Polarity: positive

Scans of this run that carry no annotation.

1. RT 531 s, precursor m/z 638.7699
108.0840:73 115.0751:45 117.0893:100 137.1049:82 166.1271:43 184.0766:43 194.1399:43 195.1405:53 206.1383:45 337.2206:66 389.7830:42 405.7678:45 411.3599:42 635.4421:62 635.5781:43 636.3265:55 636.4120:70 636.4894:66

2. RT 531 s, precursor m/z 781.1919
207.0301:8 281.0488:7 299.0755:10 356.0703:10 357.0853:10 358.0681:10 360.0379:8 371.0887:7 372.1008:38 373.1055:10 417.0372:8 431.0869:11 446.1115:10 447.1164:9 778.5571:7 779.0068:8 779.5777:11 781.1896:100

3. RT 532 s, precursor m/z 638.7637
87.0413:6 108.0850:16 115.0856:7 119.0901:6 173.1384:8 175.1346:14 375.2358:8 411.3649:7 431.9662:7 491.3199:8 505.3367:8 635.1483:10 635.4218:11 635.4898:9 636.4312:12 636.4968:15 636.5927:9 638.7621:100

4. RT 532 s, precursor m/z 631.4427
166.0912:11 175.1370:16 184.0163:13 229.1456:12 233.1738:13 267.8470:10 361.2166:13 382.2314:13 412.3833:12 453.2960:14 610.2662:11 628.4906:17 628.5372:11 628.9083:13 629.2635:12 629.4044:13 629.4478:14 629.4983:100

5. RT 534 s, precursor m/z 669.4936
108.0813:5 157.1065:3 157.1263:3 175.1479:4 233.1796:5 243.2673:3 273.1964:3 275.1556:3 332.2159:3 377.1982:3 377.3536:3 469.3086:3 551.3107:3 566.5667:3 666.5356:3 667.5038:6 667.9831:4 669.4948:100

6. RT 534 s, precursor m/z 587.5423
274.9394:6 281.2911:8 282.2774:6 305.1618:4 309.3283:7 310.3128:8 310.3751:4 331.2238:5 424.2097:5 438.7935:5 448.3079:7 476.0149:8 531.2511:4 558.0245:14 585.2435:5 585.4660:6 586.0396:10 587.5485:100

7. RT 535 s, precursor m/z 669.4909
79.0523:6 99.0788:11 108.0836:11 117.0891:7 130.0968:12 159.1141:7 161.1131:7 184.0713:12 200.1443:7 275.8477:7 281.6910:6 286.2620:7 415.2504:8 460.2861:7 667.3467:6 667.4543:9 667.4990:25 669.4877:100

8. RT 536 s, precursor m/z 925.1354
175.1330:7 247.9416:5 342.2330:5 431.9412:5 432.9553:5 545.9471:5 677.9826:10 775.1735:5 789.9957:10 869.1186:5 921.6924:8 922.0076:100 922.1226:7 922.6779:5 923.0134:23 923.2123:7 923.6246:9 925.1364:52

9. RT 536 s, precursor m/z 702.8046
117.0923:40 119.0869:26 137.1057:25 139.1018:27 186.1198:45 256.1469:26 313.1928:27 359.2206:25 360.2361:26 367.2757:29 369.3356:34 399.2577:29 411.2584:27 603.5371:27 698.9796:71 699.4935:52 700.4661:31 702.7979:100

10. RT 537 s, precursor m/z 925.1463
246.9137:4 293.2026:5 339.9489:5 340.9279:4 453.9455:5 545.9581:6 561.9214:4 789.9929:7 839.5845:5 922.0081:100 922.1418:4 922.1895:4 922.6277:4 923.0272:10 923.1501:6 925.1381:54

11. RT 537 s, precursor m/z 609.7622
108.0868:41 117.0886:48 157.1224:88 159.1386:60 186.1211:100 195.1599:58 206.1384:36 233.1824:47 244.1666:51 286.1916:39 447.2977:36 477.3170:38 505.3288:69 526.5034:36 606.4095:86 607.3528:49 607.4702:59 607.5342:36

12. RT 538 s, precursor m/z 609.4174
108.0867:9 115.0737:12 157.1120:10 177.0698:9 214.1425:15 224.1780:11 244.1688:11 290.1782:9 389.2471:11 565.6849:11 588.5331:10 589.5235:13 606.4642:10 606.5880:11 607.3007:12 607.3768:10 607.4940:23 609.4125:100
